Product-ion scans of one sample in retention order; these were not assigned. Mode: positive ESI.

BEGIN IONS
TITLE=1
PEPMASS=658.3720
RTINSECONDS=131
157.099 18
185.092 31
215.138 91
216.148 16
235.092 31
315.135 25
316.180 20
325.183 27
331.156 18
332.146 100
344.177 15
399.203 16
426.221 23
444.242 23
END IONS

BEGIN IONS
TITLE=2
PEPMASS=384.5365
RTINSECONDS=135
70.065 18
110.073 17
127.088 20
130.081 15
155.078 75
202.096 17
211.145 23
215.141 100
226.150 15
235.121 19
249.093 20
259.136 22
272.157 25
363.180 15
END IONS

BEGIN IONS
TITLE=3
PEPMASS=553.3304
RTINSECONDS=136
147.076 13
183.150 14
211.144 23
227.103 6
244.130 100
245.131 11
310.213 7
553.335 5
END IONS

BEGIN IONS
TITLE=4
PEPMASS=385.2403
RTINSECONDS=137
70.062 23
86.095 13
110.072 22
127.088 25
155.081 44
169.128 13
183.143 11
211.142 9
215.138 100
216.143 13
226.160 9
237.121 21
255.135 10
272.159 31
END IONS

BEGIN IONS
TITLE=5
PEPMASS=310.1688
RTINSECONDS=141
70.063 28
84.077 34
104.052 21
120.081 73
130.085 28
147.111 40
181.087 12
209.134 15
217.132 48
226.152 25
227.137 17
244.163 100
245.167 15
300.170 25
END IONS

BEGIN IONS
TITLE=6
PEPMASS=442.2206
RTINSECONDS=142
86.098 16
112.075 16
155.119 20
176.119 16
183.117 36
185.093 18
200.138 55
203.096 18
211.144 36
213.125 100
214.119 21
217.079 16
229.150 36
245.080 34
END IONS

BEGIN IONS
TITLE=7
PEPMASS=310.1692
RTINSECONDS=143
70.061 55
84.080 15
104.052 35
120.083 33
130.087 38
147.113 73
153.096 15
209.122 13
217.135 29
226.153 19
244.164 100
245.132 13
263.143 10
300.166 22
END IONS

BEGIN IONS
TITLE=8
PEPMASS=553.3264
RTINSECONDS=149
167.081 8
183.148 18
184.106 9
195.069 9
211.146 13
212.102 39
229.153 100
230.121 12
267.132 8
309.153 19
325.188 23
326.193 9
343.196 10
440.247 12
END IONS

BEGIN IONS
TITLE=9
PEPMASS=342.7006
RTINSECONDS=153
70.064 23
86.095 72
102.058 18
110.069 12
176.094 12
183.147 20
197.133 22
206.100 11
213.089 37
215.139 92
216.147 19
227.107 14
229.155 29
243.134 100
END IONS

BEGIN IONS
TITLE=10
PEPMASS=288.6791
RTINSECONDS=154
70.065 14
107.051 10
110.070 89
111.074 19
116.067 14
145.050 16
170.056 14
178.133 100
206.127 11
223.153 97
224.156 21
227.097 9
233.141 13
251.156 27
END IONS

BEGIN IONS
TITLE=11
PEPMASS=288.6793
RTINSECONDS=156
70.065 14
71.063 11
95.062 13
110.070 100
111.071 11
116.071 48
120.080 10
123.061 8
151.123 10
178.135 66
223.153 80
224.159 23
251.150 21
252.161 10
END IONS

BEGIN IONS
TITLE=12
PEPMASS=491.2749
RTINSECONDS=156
116.064 9
120.082 10
126.054 6
136.077 6
154.075 5
199.108 11
211.141 5
217.118 9
227.105 19
229.147 23
230.162 5
245.127 100
246.132 18
274.160 8
END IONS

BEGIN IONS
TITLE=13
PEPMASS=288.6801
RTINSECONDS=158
70.062 8
83.056 5
93.046 4
95.060 4
110.071 100
111.073 9
116.069 19
166.063 4
178.133 51
206.133 5
223.155 69
224.159 13
225.163 4
251.153 17
END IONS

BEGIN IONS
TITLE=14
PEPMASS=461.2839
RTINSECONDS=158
70.062 21
143.129 12
159.092 10
166.090 11
169.131 41
183.135 11
197.129 35
245.125 16
263.140 100
264.143 18
265.160 11
353.112 11
360.194 77
361.187 18
END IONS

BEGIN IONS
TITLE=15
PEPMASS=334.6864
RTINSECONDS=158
86.096 12
125.071 40
156.099 31
167.080 36
168.084 14
178.049 14
195.081 12
201.123 100
202.127 35
212.097 22
213.096 17
229.157 21
293.072 18
309.149 13
END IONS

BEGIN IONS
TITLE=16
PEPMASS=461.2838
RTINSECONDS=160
70.065 12
110.073 23
169.133 21
197.125 20
223.148 12
251.142 9
260.077 8
263.139 100
264.138 15
304.130 7
360.194 47
361.190 20
362.195 14
364.219 9
END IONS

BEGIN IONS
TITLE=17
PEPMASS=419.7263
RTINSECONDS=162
70.062 16
127.088 20
155.083 71
183.147 100
213.087 20
217.132 53
230.115 80
240.166 37
245.127 24
246.130 23
252.135 29
337.222 26
365.208 14
399.199 15
END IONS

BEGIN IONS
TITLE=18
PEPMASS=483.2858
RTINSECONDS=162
126.120 10
167.110 16
183.143 19
197.136 14
211.144 40
215.139 100
216.141 13
217.136 11
280.135 10
312.191 12
316.696 11
345.204 9
391.296 9
408.257 10
END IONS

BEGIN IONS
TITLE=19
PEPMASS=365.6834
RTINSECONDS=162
84.041 13
101.070 17
120.080 33
129.098 20
131.049 13
147.111 20
158.097 11
167.081 82
215.144 14
217.136 44
226.154 16
233.168 20
244.167 100
245.162 22
END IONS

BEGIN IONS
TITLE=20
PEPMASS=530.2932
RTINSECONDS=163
120.084 7
127.086 19
155.084 14
216.139 8
217.133 12
229.155 100
230.152 15
245.136 9
263.143 7
286.179 8
354.107 8
394.707 7
418.208 7
530.286 8
END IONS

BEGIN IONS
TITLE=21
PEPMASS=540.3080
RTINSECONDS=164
86.095 14
98.055 14
126.056 14
167.090 13
169.133 16
179.135 12
200.139 84
201.136 13
211.145 22
215.137 100
308.202 24
391.226 19
400.719 12
440.246 14
END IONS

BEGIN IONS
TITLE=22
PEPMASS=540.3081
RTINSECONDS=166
70.064 19
86.091 20
183.145 38
200.140 57
201.123 22
215.139 100
216.148 27
230.111 24
296.151 14
302.154 17
308.192 29
312.199 20
409.250 20
428.146 16
END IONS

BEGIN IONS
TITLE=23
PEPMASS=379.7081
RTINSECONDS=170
70.063 18
120.077 17
169.128 22
183.113 17
194.124 17
197.131 16
199.109 43
217.134 100
218.135 19
227.099 41
229.113 17
268.155 16
326.169 28
344.183 20
END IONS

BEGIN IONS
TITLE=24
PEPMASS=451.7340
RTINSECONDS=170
120.082 100
167.082 25
183.149 11
201.120 12
203.068 11
207.112 14
212.109 14
217.114 16
229.154 88
235.109 11
256.134 13
309.146 13
332.123 31
350.131 29
END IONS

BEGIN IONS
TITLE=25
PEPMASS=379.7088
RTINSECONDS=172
70.062 32
72.082 23
84.043 22
120.079 16
169.099 18
171.108 22
199.109 32
217.133 100
218.136 18
227.100 33
229.118 25
245.126 64
268.165 18
344.182 14
END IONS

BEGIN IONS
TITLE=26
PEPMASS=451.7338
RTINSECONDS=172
120.081 100
167.082 17
184.110 20
201.121 15
207.107 28
212.101 23
217.101 18
229.152 69
231.159 19
235.105 14
287.101 16
327.176 19
332.122 21
350.137 45
END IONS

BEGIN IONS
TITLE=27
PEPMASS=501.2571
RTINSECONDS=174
155.078 25
183.149 18
204.137 14
213.089 21
217.135 24
229.098 21
230.113 100
233.126 25
240.179 15
252.133 12
261.121 15
301.186 12
337.224 17
365.216 22
END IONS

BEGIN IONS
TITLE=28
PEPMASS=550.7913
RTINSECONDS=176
136.074 21
155.084 20
183.152 14
213.091 12
217.130 24
229.151 15
230.113 100
231.112 17
235.149 20
252.139 13
337.221 52
338.225 21
365.214 18
399.206 15
END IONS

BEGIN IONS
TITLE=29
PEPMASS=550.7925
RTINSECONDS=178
70.063 13
136.075 36
155.082 24
183.150 27
213.087 23
217.135 21
230.113 100
231.122 18
235.146 16
240.172 12
252.135 21
263.139 12
337.224 36
365.213 22
END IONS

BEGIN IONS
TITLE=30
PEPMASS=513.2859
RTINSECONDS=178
70.062 17
120.079 32
167.115 20
171.155 21
195.113 18
217.134 56
245.117 100
246.125 19
261.157 23
337.221 21
342.181 61
384.191 20
427.265 29
455.261 35
END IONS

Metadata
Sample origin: Pseudomonas aeruginosa
Instrument: microTOF LC
This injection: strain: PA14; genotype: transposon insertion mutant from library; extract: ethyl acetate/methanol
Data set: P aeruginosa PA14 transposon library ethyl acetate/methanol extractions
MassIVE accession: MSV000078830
